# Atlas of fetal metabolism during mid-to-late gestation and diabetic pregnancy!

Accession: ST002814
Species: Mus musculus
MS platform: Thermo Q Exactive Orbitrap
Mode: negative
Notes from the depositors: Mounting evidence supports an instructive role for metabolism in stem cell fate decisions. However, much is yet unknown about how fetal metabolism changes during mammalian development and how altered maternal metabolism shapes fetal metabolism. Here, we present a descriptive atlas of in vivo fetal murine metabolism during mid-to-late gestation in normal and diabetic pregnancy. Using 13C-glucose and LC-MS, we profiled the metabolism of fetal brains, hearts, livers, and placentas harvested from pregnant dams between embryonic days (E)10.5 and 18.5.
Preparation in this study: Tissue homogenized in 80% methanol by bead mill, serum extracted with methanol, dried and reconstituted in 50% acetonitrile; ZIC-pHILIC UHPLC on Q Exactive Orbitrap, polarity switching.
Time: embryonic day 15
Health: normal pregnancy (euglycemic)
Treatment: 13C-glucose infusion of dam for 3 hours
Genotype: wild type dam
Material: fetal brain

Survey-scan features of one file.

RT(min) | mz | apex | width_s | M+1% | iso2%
0.38 | 182.9368 | 1.1e5 | 20 | - | -
0.38 | 182.9862 | 6.8e4 | 24 | - | -
0.38 | 184.8950 | 1.4e4 | 24 | - | -
0.83 | 167.0520 | 2.0e4 | 14 | - | -
0.89 | 182.9348 | 1.1e5 | 41 | - | -
0.89 | 166.0296 | 3.3e4 | 41 | - | -
0.95 | 182.9959 | 3.0e4 | 38 | - | -
0.95 | 185.0281 | 2.3e4 | 31 | - | -
0.95 | 166.1109 | 1.9e4 | 27 | - | -
1.00 | 167.0520 | 1.9e4 | 14 | - | -
1.12 | 184.9363 | 1.7e4 | 44 | - | -
1.29 | 166.0644 | 1.8e4 | 24 | - | -
1.35 | 182.8964 | 1.0e5 | 57 | - | -
1.40 | 832.5094 | 2.0e5 | 21 | 67 | -
1.40 | 760.5120 | 1.8e5 | 12 | - | -
1.40 | 808.5082 | 1.5e5 | 15 | - | -
1.40 | 865.4996 | 1.2e5 | 15 | - | -
1.40 | 786.5294 | 1.1e5 | 15 | - | -
1.40 | 758.4944 | 9.7e4 | 17 | - | -
1.40 | 367.3566 | 8.2e4 | 20 | - | -
1.40 | 184.9324 | 4.0e4 | 77 | - | -
1.44 | 470.2544 | 1.8e5 | 20 | - | -
1.44 | 469.2474 | 1.5e5 | 17 | - | -
1.44 | 121.3208 | 1.4e5 | 17 | - | -
1.44 | 739.5085 | 1.3e5 | 11 | - | -
1.44 | 714.5047 | 1.3e5 | 26 | - | -
1.44 | 736.4890 | 9.5e4 | 23 | - | -
1.44 | 90.9508 | 8.0e4 | 26 | - | -
1.44 | 93.6181 | 7.5e4 | 11 | - | -
1.44 | 688.4878 | 7.0e4 | 14 | - | -
1.44 | 357.2803 | 6.9e4 | 23 | - | -
1.44 | 325.3097 | 6.3e4 | 11 | - | -
1.49 | 892.5666 | 2.4e5 | 26 | 64 | -
1.49 | 484.9959 | 1.7e5 | 20 | - | -
1.49 | 864.5355 | 1.7e5 | 29 | 68 | -
1.49 | 91.1758 | 1.5e5 | 29 | - | -
1.49 | 342.2462 | 1.2e5 | 23 | - | -
1.49 | 297.2785 | 1.1e5 | 26 | - | -
1.49 | 283.2281 | 1.0e5 | 20 | - | -
1.49 | 409.3096 | 1.0e5 | 14 | - | -
